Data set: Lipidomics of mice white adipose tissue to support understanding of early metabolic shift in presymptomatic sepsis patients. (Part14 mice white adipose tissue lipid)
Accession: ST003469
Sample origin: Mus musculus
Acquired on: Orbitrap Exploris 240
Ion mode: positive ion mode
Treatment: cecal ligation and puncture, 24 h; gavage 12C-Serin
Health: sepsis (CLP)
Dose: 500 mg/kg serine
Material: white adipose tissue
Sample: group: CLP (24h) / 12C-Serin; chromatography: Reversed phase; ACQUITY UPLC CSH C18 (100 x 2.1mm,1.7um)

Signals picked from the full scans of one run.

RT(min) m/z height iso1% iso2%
2.28 804.689 1.8e5 57 -
2.30 690.141 1.1e6 57 44
2.30 540.124 9.4e5 46 38
2.30 768.649 4.5e5 46 -
2.31 523.097 7.9e5 47 29
2.31 500.395 5.1e5 36 -
2.31 410.211 4.0e5 35 -
2.31 556.151 3.1e5 40 42
2.31 521.117 2.1e5 51 -
2.31 568.156 1.8e5 - -
2.32 742.564 1.5e6 - -
2.32 737.609 1.3e6 - -
2.32 797.545 1.0e6 50 11
2.32 357.300 7.3e5 24 -
2.32 509.241 6.0e5 23 -
2.32 780.654 4.2e5 52 14
2.32 339.289 3.7e5 33 -
2.32 525.205 3.5e5 23 -
2.32 766.505 2.7e5 45 -
2.32 265.253 2.6e5 - -
2.32 756.615 2.5e5 41 -
2.32 427.263 2.3e5 - -
2.32 540.167 1.9e5 - -
2.32 541.176 1.7e5 - -
2.33 794.668 1.8e6 42 11
2.33 766.637 1.4e6 49 -
2.33 765.643 3.6e5 - -
2.33 793.671 3.4e5 - -
2.33 849.510 2.3e5 42 -
2.33 374.327 1.8e5 - -
2.33 425.275 1.7e5 - -
2.34 779.629 3.1e5 - -
2.35 518.386 2.1e5 - -
2.36 490.353 1.3e6 33 -
2.36 424.415 2.0e5 - -
2.37 519.139 7.6e5 47 27
2.37 725.551 4.6e5 41 -
2.37 480.157 1.8e5 - -
2.38 495.308 1.7e6 29 -
2.38 765.543 1.5e6 45 -
2.38 733.519 1.3e6 48 25
2.38 758.538 7.3e5 - -
2.38 511.282 6.4e5 37 -
2.38 739.527 6.2e5 - -
2.38 716.549 5.9e5 - -
2.38 447.270 5.0e5 - -
2.38 704.189 3.3e5 53 54
2.38 1014.650 3.1e5 54 -
2.38 449.267 2.6e5 - -
2.38 521.324 2.4e5 - -
2.38 732.519 2.3e5 - -
2.38 743.474 2.0e5 - -
2.39 371.240 1.4e6 - -
2.39 675.487 9.1e5 48 -
2.39 505.350 7.2e5 28 -
2.39 985.705 6.7e5 67 -
2.39 395.256 5.9e5 28 -
2.39 466.426 5.5e5 26 -
2.39 236.168 5.2e5 - -
2.39 433.293 5.0e5 - -
2.39 968.734 4.8e5 - -
2.39 334.159 4.8e5 - -
2.39 447.325 2.7e5 - -
2.39 691.530 2.2e5 54 -
2.39 483.179 2.2e5 - -
2.39 466.329 2.0e5 - -
2.39 443.205 2.0e5 - -
2.39 942.718 1.9e5 - -
2.39 579.108 1.8e5 - -
2.39 477.255 1.8e5 - -
2.39 387.214 1.7e5 - -
2.39 463.300 1.7e5 - -
2.40 758.409 2.0e6 51 -
2.40 210.110 1.5e6 13 -
2.40 599.435 1.4e6 42 10
2.40 984.609 1.3e6 - -
2.40 387.182 1.2e6 - -
2.40 687.410 1.0e6 53 -
2.40 467.162 9.9e5 21 -
2.40 493.233 8.5e5 39 -
2.40 943.715 8.5e5 55 23
2.40 992.644 8.0e5 71 24
2.40 415.237 6.5e5 22 -
2.40 365.200 6.5e5 - -
2.40 337.205 6.3e5 - -
2.40 353.266 6.0e5 23 -
2.40 949.638 5.3e5 38 -
2.40 467.205 4.9e5 23 -
2.40 715.404 4.8e5 - -
2.40 717.333 4.7e5 52 80
2.40 687.378 4.7e5 43 -
2.40 826.396 4.2e5 47 -
2.40 933.595 3.9e5 64 58
2.40 473.120 3.7e5 - -
2.40 716.364 3.6e5 39 -
2.40 989.632 3.5e5 76 -
2.40 357.147 3.5e5 - -
2.40 649.472 3.4e5 39 -
2.40 916.622 3.3e5 - -
2.40 331.248 3.3e5 - -
2.40 371.163 3.2e5 - -
2.40 258.998 3.0e5 - -
2.40 521.162 2.9e5 - -
2.40 813.346 2.9e5 49 -
2.40 654.332 2.7e5 - -
2.40 273.917 2.7e5 - -
2.40 659.414 2.6e5 - -
2.40 665.430 2.5e5 - -
2.40 928.663 2.5e5 - -
2.40 788.435 2.5e5 - -
2.40 707.305 2.4e5 - -
2.40 423.242 2.2e5 - -
2.40 496.180 2.2e5 - -
2.40 277.008 2.2e5 - -
2.40 508.152 2.1e5 - -
2.40 467.226 2.0e5 - -
2.40 705.304 1.9e5 - -
2.40 303.217 1.9e5 - -
2.40 263.237 1.9e5 - -
2.40 453.146 1.9e5 - -
2.40 957.563 1.9e5 - -
2.40 257.977 1.8e5 - -
2.40 520.163 1.8e5 - -
2.40 245.100 1.8e5 - -
2.40 959.563 1.8e5 - -
2.40 407.150 1.7e5 - -
2.42 699.360 2.2e6 43 59
2.42 667.410 1.9e6 47 25
2.42 337.167 1.8e6 19 37
2.42 451.185 1.7e6 35 -
2.42 232.928 1.7e6 - -
2.42 255.944 1.5e6 - -
2.42 524.174 1.1e6 28 -
2.42 917.621 1.0e6 57 39
2.42 335.167 7.9e5 23 -
2.42 978.592 7.9e5 62 28
2.42 755.397 7.5e5 41 -
2.42 433.175 7.1e5 34 -
2.42 360.221 6.9e5 - -
2.42 645.503 6.0e5 39 -
2.42 703.354 5.6e5 40 -
2.42 453.172 5.5e5 - -
2.42 469.120 5.5e5 25 -
2.42 1046.579 5.4e5 91 44
2.42 239.967 5.3e5 - -
2.42 490.178 5.2e5 33 50
2.42 707.353 5.1e5 44 57
2.42 744.357 5.1e5 41 -
2.42 274.975 4.6e5 - -
2.42 921.644 4.5e5 68 -
2.42 651.433 4.4e5 67 87
2.42 663.514 4.2e5 39 -
2.42 1060.632 4.1e5 54 -
2.42 271.916 4.0e5 - -
2.42 698.363 4.0e5 - -
2.42 1280.815 4.0e5 106 54
2.42 474.201 3.9e5 35 -
2.42 216.951 3.8e5 - -
2.42 425.179 3.8e5 - -
2.42 230.890 3.8e5 - -
2.42 464.129 3.8e5 - -
2.42 509.208 3.5e5 - -
2.42 325.211 3.4e5 - -
2.42 715.333 3.1e5 65 -
2.42 511.205 2.8e5 42 52
2.42 950.592 2.8e5 - -
2.42 484.152 2.8e5 - -
2.42 696.439 2.8e5 45 -
2.42 949.568 2.7e5 - -
2.42 273.955 2.6e5 - -
2.42 952.567 2.5e5 81 78
2.42 621.418 2.5e5 - -
2.42 951.569 2.3e5 - -
2.42 399.179 2.2e5 - -
2.42 475.117 2.2e5 - -
2.42 250.939 2.1e5 - -
2.42 734.330 2.1e5 - -
2.42 711.349 2.1e5 - -
2.42 1212.828 2.0e5 - -
2.42 344.243 2.0e5 - -
2.42 392.221 2.0e5 - -
2.42 218.910 1.9e5 - -
2.42 485.136 1.9e5 - -
2.42 709.302 1.9e5 - -
2.42 345.275 1.9e5 - -
2.42 1284.831 1.9e5 103 72
2.42 887.668 1.9e5 - -
2.42 514.145 1.9e5 - -
2.42 250.901 1.8e5 - -
2.42 721.327 1.8e5 - -
2.43 1218.844 5.9e5 78 32
2.43 682.387 4.3e5 - -
2.43 248.900 3.7e5 - -
2.43 403.155 3.4e5 - -
2.43 341.185 3.2e5 - -
2.43 812.344 2.7e5 - -
2.43 372.244 2.6e5 - -
2.43 1234.818 2.5e5 92 59
2.43 705.380 2.2e5 41 -
2.43 258.098 2.1e5 - -
